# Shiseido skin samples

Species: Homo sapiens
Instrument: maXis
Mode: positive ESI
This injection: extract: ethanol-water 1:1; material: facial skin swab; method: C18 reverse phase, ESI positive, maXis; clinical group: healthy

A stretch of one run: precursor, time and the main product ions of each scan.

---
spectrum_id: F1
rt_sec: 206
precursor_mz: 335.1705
mz: [133.087, 177.112, 89.060, 335.170, 333.059, 102.071, 164.104, 327.199, 233.071, 284.182]
intensity: [100, 76, 57, 34, 26, 22, 18, 16, 16, 14]

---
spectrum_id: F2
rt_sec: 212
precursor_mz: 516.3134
mz: [133.086, 177.114, 221.136, 89.061, 283.180, 344.925, 111.076, 501.142, 257.025, 323.020]
intensity: [100, 60, 52, 47, 31, 24, 24, 20, 20, 19]

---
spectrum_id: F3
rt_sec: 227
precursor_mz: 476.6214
mz: [133.086, 89.060, 177.113, 155.101, 175.096, 124.083, 221.137, 283.174, 134.089, 459.279]
intensity: [100, 94, 89, 35, 33, 32, 32, 31, 27, 26]

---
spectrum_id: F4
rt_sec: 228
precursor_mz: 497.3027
mz: [133.086, 177.113, 89.059, 221.138, 283.177, 155.100, 199.124, 265.166, 102.067, 393.209]
intensity: [100, 56, 49, 23, 17, 12, 11, 8, 8, 8]

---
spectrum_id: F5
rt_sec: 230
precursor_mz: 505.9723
mz: [133.087, 89.061, 177.109, 175.096, 283.176, 221.139, 495.258, 493.167, 124.079, 465.735]
intensity: [100, 87, 76, 19, 19, 18, 17, 15, 14, 12]

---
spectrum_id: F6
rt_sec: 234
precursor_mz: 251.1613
mz: [251.162, 234.952, 232.935, 174.009, 178.893, 227.966, 137.062, 212.051, 221.937, 193.084]
intensity: [100, 22, 6, 4, 4, 3, 3, 3, 3, 3]

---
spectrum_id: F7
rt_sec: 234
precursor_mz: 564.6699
mz: [177.112, 133.088, 89.060, 221.138, 113.061, 219.125, 353.222, 327.203, 283.178, 562.980]
intensity: [100, 74, 68, 48, 28, 27, 26, 24, 23, 22]

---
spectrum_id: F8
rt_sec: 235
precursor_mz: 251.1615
mz: [251.165, 234.949, 233.142, 214.932, 202.109, 203.024, 241.950, 123.078, 151.133, 97.060]
intensity: [100, 20, 10, 9, 8, 8, 8, 8, 7, 7]

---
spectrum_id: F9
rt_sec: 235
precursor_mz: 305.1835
mz: [245.150, 246.156, 305.183, 247.161, 93.076, 287.162, 247.118, 253.125, 266.890, 246.223]
intensity: [100, 23, 14, 9, 6, 6, 6, 6, 6, 6]

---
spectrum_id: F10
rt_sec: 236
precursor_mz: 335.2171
mz: [335.216, 317.914, 138.065, 308.913, 167.060, 111.045, 181.068, 314.376, 114.046, 325.670]
intensity: [100, 54, 49, 47, 43, 42, 41, 41, 40, 37]

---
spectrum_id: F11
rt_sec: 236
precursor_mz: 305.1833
mz: [245.152, 305.182, 246.153, 289.084, 137.059]
intensity: [100, 16, 14, 6, 5]

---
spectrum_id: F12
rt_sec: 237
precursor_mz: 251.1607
mz: [251.162, 234.956, 216.943, 209.955, 219.107, 179.089, 166.064, 192.080, 193.082, 226.956]
intensity: [100, 14, 14, 9, 9, 8, 7, 7, 7, 6]

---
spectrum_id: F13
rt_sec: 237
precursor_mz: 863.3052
mz: [863.306, 392.354, 411.083, 464.245, 369.134, 810.386, 445.252, 566.919, 459.162, 824.199]
intensity: [100, 24, 23, 22, 21, 20, 19, 19, 19, 18]

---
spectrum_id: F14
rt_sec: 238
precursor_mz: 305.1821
mz: [245.151, 246.156, 305.179]
intensity: [100, 15, 13]

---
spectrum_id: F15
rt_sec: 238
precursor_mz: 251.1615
mz: [251.162, 234.952, 222.924, 124.054, 169.123, 216.915, 214.920, 207.210, 209.953, 234.983]
intensity: [100, 76, 33, 23, 21, 19, 17, 15, 13, 12]

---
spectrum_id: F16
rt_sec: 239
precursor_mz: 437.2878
mz: [437.289, 177.114, 435.270, 435.237, 332.889, 122.034, 133.083, 281.129, 245.155, 262.064]
intensity: [100, 24, 21, 11, 9, 7, 7, 6, 6, 6]

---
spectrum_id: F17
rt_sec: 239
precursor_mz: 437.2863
mz: [437.285, 435.267, 388.023, 417.263, 209.115, 177.114, 193.085, 256.888, 435.229, 292.908]
intensity: [100, 31, 9, 9, 8, 8, 8, 8, 7, 7]

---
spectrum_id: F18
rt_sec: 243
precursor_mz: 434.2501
mz: [434.254, 89.059, 103.077, 432.236, 147.098, 210.079, 244.168, 221.147, 238.144, 415.250]
intensity: [100, 35, 27, 25, 18, 18, 18, 17, 17, 16]

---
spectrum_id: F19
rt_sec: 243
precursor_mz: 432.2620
mz: [191.128, 117.089, 124.083, 291.135, 244.156, 421.713, 432.263, 151.076, 147.099, 307.019]
intensity: [100, 82, 76, 74, 74, 68, 68, 58, 57, 56]

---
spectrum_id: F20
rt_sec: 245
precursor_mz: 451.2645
mz: [451.265, 449.249, 309.163, 335.184, 293.137, 197.009, 426.153, 449.211, 147.100, 177.119]
intensity: [100, 47, 27, 27, 18, 15, 15, 15, 14, 14]

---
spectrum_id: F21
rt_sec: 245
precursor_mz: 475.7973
mz: [103.075, 475.795, 147.104, 415.262, 191.128, 133.085, 199.093, 235.152, 454.652, 451.266]
intensity: [100, 68, 57, 41, 40, 31, 24, 24, 23, 23]

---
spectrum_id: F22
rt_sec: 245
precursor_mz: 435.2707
mz: [435.273, 433.251, 89.058, 144.048, 202.103, 175.079, 294.870, 337.218, 386.066, 213.107]
intensity: [100, 22, 12, 9, 8, 7, 7, 7, 6, 6]

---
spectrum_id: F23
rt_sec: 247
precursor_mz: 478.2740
mz: [478.278, 103.075, 460.900, 133.087, 89.061, 147.101, 117.091, 361.169, 209.143, 476.282]
intensity: [100, 23, 15, 14, 13, 12, 10, 9, 9, 9]

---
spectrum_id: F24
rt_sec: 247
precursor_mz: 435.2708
mz: [435.273, 417.266, 433.260, 319.159, 405.715, 320.158, 335.180, 261.107, 278.862, 363.168]
intensity: [100, 15, 11, 8, 8, 8, 8, 7, 6, 6]

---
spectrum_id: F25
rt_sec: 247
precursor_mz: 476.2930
mz: [103.075, 175.094, 133.084, 147.103, 129.094, 177.112, 283.172, 352.855, 131.106, 461.403]
intensity: [100, 53, 47, 42, 39, 36, 34, 33, 32, 31]

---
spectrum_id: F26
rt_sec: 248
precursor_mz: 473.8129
mz: [251.078, 435.203, 133.086, 392.187, 102.090, 175.094, 328.156, 177.109, 233.067, 399.925]
intensity: [100, 76, 67, 63, 62, 60, 60, 57, 56, 56]

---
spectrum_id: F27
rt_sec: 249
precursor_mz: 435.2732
mz: [435.274, 433.259, 417.270, 133.087, 404.759, 389.139, 291.199, 308.141, 156.081, 175.060]
intensity: [100, 20, 9, 8, 7, 7, 6, 6, 5, 5]

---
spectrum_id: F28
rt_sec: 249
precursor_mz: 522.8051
mz: [522.805, 507.497, 521.299, 147.101, 103.074, 519.823, 498.495, 133.086, 129.070, 490.539]
intensity: [100, 41, 39, 28, 26, 24, 17, 16, 14, 14]

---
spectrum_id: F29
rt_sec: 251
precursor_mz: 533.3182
mz: [103.076, 147.103, 533.313, 177.112, 531.291, 133.086, 129.092, 349.193, 117.092, 527.924]
intensity: [100, 55, 37, 32, 29, 23, 19, 18, 17, 16]

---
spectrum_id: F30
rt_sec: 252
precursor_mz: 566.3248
mz: [566.324, 563.844, 103.074, 177.112, 563.310, 147.100, 564.351, 133.086, 265.164, 218.100]
intensity: [100, 19, 18, 14, 10, 9, 9, 8, 6, 6]

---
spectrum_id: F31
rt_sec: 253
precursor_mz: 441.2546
mz: [441.259, 103.076, 438.751, 439.264, 117.091, 147.102, 265.129, 173.097, 360.899, 148.118]
intensity: [100, 25, 23, 13, 8, 8, 6, 6, 6, 6]

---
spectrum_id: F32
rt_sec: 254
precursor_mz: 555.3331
mz: [103.076, 147.102, 117.093, 541.794, 237.165, 157.095, 545.621, 552.691, 131.068, 93.067]
intensity: [100, 99, 95, 59, 51, 50, 50, 50, 47, 47]

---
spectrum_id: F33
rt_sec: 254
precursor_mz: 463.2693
mz: [463.269, 103.075, 461.289, 460.256, 461.254, 177.112, 133.088, 158.091, 460.786, 117.095]
intensity: [100, 24, 16, 15, 15, 12, 9, 8, 8, 8]

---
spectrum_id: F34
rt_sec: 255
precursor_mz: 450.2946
mz: [103.077, 147.106, 133.087, 117.090, 177.114, 434.266, 178.116, 167.108, 221.143, 104.079]
intensity: [100, 74, 57, 50, 42, 42, 26, 24, 24, 22]

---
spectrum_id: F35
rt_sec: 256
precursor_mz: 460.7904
mz: [103.074, 147.102, 117.091, 323.204, 187.114, 161.118, 133.086, 177.111, 309.195, 226.126]
intensity: [100, 73, 70, 32, 29, 24, 23, 22, 16, 15]

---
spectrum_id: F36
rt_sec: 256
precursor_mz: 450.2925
mz: [147.102, 103.074, 87.044, 382.886, 415.231, 175.091, 117.091, 189.121, 397.824, 448.284]
intensity: [100, 97, 83, 67, 58, 56, 54, 52, 51, 51]

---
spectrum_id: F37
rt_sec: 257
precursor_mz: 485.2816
mz: [485.280, 103.075, 482.774, 482.276, 133.085, 147.104, 483.254, 261.155, 161.120, 117.090]
intensity: [100, 33, 13, 11, 10, 9, 9, 7, 7, 6]

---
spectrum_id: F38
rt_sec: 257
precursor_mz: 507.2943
mz: [507.297, 103.076, 504.287, 147.103, 505.315, 177.113, 504.795, 447.253, 89.060, 199.089]
intensity: [100, 25, 11, 11, 10, 6, 6, 4, 3, 3]

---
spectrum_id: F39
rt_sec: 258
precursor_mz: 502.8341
mz: [103.075, 117.090, 147.102, 133.086, 177.114, 253.159, 283.176, 501.322, 318.188, 131.070]
intensity: [100, 37, 36, 35, 18, 18, 15, 13, 12, 11]

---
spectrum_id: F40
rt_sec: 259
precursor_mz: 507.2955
mz: [507.295, 103.076, 147.100, 505.323, 89.058, 504.282, 177.110, 221.138, 504.795, 409.221]
intensity: [100, 19, 19, 12, 11, 7, 7, 6, 6, 5]

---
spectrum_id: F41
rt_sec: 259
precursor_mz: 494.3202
mz: [103.076, 147.106, 492.792, 492.291, 177.111, 491.915, 117.091, 311.130, 161.121, 475.938]
intensity: [100, 60, 47, 35, 31, 28, 28, 27, 24, 23]

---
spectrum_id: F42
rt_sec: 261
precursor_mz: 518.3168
mz: [177.112, 147.103, 103.076, 507.493, 117.093, 516.512, 133.084, 449.254, 140.092, 298.123]
intensity: [100, 86, 84, 82, 72, 45, 44, 29, 28, 28]

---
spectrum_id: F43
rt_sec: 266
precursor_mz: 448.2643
mz: [448.264, 103.075, 147.102, 133.085, 161.120, 117.090, 445.761, 446.280, 189.040, 297.178]
intensity: [100, 48, 14, 12, 10, 9, 8, 7, 7, 6]

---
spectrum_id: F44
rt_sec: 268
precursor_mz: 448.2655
mz: [117.088, 103.075, 177.113, 187.117, 263.183, 407.882, 133.091, 180.107, 166.075, 207.783]
intensity: [100, 76, 64, 37, 26, 24, 22, 22, 21, 21]

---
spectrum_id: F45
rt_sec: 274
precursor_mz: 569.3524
mz: [103.076, 133.086, 147.102, 117.091, 565.998, 161.118, 195.110, 131.108, 315.172, 355.235]
intensity: [100, 53, 49, 40, 20, 18, 17, 17, 15, 14]

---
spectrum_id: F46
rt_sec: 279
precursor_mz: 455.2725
mz: [455.273, 103.076, 117.092, 191.126, 452.763, 147.102, 104.079, 319.176, 177.110, 260.161]
intensity: [100, 20, 15, 12, 10, 10, 8, 8, 8, 8]

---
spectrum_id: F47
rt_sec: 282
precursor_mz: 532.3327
mz: [103.076, 147.101, 117.090, 133.085, 177.113, 89.059, 191.129, 224.129, 131.105, 161.114]
intensity: [100, 70, 51, 49, 36, 21, 18, 15, 12, 11]

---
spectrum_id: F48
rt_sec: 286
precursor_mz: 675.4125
mz: [675.403, 103.075, 672.932, 673.411, 117.090, 147.100, 133.084, 161.117, 535.339, 607.507]
intensity: [100, 15, 11, 9, 9, 8, 8, 5, 4, 4]

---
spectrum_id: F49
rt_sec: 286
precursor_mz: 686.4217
mz: [103.076, 131.107, 117.091, 133.087, 147.100, 684.396, 683.389, 177.111, 588.376, 146.096]
intensity: [100, 52, 47, 34, 28, 21, 21, 19, 18, 18]

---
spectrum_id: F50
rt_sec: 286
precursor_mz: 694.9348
mz: [694.943, 133.088, 177.111, 161.122, 103.077, 117.092, 243.154, 147.097, 205.143, 692.453]
intensity: [100, 45, 27, 27, 27, 25, 17, 16, 16, 16]

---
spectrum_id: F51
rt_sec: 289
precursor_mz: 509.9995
mz: [294.245, 133.083, 507.504, 131.090, 177.112, 225.110, 103.074, 396.789, 358.183, 104.081]
intensity: [100, 77, 55, 50, 50, 35, 34, 32, 31, 29]

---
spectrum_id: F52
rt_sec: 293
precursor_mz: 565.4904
mz: [294.239, 565.490, 103.075, 133.085, 147.103, 295.246, 117.092, 89.060, 177.111, 129.091]
intensity: [100, 74, 23, 21, 19, 14, 14, 12, 12, 6]

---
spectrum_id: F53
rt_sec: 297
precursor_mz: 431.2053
mz: [297.134, 133.067, 89.060, 428.241, 298.139, 233.066, 429.277, 319.193, 358.826, 103.079]
intensity: [100, 58, 26, 24, 24, 23, 22, 20, 20, 19]

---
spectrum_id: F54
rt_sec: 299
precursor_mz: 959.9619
mz: [959.966, 650.019, 600.758, 313.152, 523.337, 547.159, 386.873, 683.813, 589.357, 506.083]
intensity: [100, 51, 45, 44, 42, 38, 37, 37, 35, 34]

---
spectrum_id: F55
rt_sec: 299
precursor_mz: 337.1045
mz: [337.104, 204.062, 191.108, 217.105, 335.287, 315.384, 244.107, 335.122, 319.909, 123.121]
intensity: [100, 23, 22, 22, 21, 19, 18, 18, 18, 17]

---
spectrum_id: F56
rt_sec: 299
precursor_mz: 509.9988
mz: [507.496, 143.105, 351.185, 301.926, 499.033, 395.902, 81.069, 171.022, 457.343, 458.241]
intensity: [100, 58, 54, 51, 48, 47, 45, 45, 43, 43]

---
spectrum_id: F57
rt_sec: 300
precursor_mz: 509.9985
mz: [498.491, 507.503, 103.075, 320.211, 217.072, 394.792, 410.103, 163.064, 273.923, 403.130]
intensity: [100, 69, 51, 48, 37, 34, 34, 33, 33, 33]

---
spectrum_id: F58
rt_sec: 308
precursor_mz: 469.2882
mz: [469.288, 117.090, 103.075, 161.119, 466.779, 147.100, 467.287, 466.280, 131.104, 101.060]
intensity: [100, 18, 15, 12, 8, 6, 5, 5, 5, 5]

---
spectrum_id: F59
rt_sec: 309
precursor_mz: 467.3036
mz: [103.075, 117.092, 147.102, 131.108, 191.129, 175.135, 245.164, 133.089, 177.112, 311.203]
intensity: [100, 72, 63, 40, 37, 29, 28, 26, 24, 23]

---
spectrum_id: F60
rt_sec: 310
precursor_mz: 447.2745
mz: [103.076, 445.268, 117.090, 89.060, 212.919, 415.205, 422.238, 182.101, 280.968, 203.025]
intensity: [100, 64, 63, 41, 38, 38, 38, 37, 37, 35]
